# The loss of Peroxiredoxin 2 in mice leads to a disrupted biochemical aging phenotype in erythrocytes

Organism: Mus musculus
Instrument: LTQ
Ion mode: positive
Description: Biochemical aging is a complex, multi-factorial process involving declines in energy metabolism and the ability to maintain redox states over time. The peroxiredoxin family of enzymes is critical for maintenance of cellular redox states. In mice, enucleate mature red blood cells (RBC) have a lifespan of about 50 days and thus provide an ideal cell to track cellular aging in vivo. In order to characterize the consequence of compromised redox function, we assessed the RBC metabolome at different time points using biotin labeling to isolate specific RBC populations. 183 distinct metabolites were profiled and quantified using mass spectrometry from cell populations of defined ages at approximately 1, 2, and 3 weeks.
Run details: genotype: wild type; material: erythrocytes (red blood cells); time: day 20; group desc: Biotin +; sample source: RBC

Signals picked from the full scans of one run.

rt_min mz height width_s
5.42 316.1 5.9e4 4
5.42 488.2 5.7e4 3
5.42 186.2 3.5e4 24
5.42 184.2 3.4e4 15
5.42 539.4 3.3e4 5
5.42 749.0 3.2e4 7
5.42 803.7 2.6e4 4
5.42 535.2 2.5e4 3
5.42 160.3 2.5e4 4
5.42 495.8 2.4e4 2
5.42 449.5 6.6e4 6
5.42 255.2 4.6e4 11
5.42 702.8 4.6e4 4
5.42 743.4 3.8e4 2
5.42 613.6 2.9e4 3
5.42 817.7 2.0e4 2
5.42 886.8 1.8e4 3
5.42 220.1 1.7e4 7
5.42 715.0 1.6e4 4
5.43 568.4 6.5e4 3
5.43 804.5 5.4e4 6
5.43 285.3 5.1e4 3
5.43 569.4 4.0e4 5
5.43 133.1 3.3e4 16
5.43 570.3 3.3e4 5
5.43 866.6 3.2e4 3
5.43 350.2 3.1e4 15
5.43 571.5 2.5e4 3
5.43 499.3 2.2e4 5
5.43 494.2 2.1e4 2
5.43 594.2 1.8e4 2
5.43 148.3 1.5e4 3
5.44 263.2 6.9e4 2
5.44 511.7 6.2e4 3
5.44 461.4 5.9e4 3
5.44 317.3 4.7e4 7
5.44 756.7 4.6e4 5
5.44 776.5 3.8e4 3
5.44 904.5 3.6e4 3
5.44 540.6 3.0e4 3
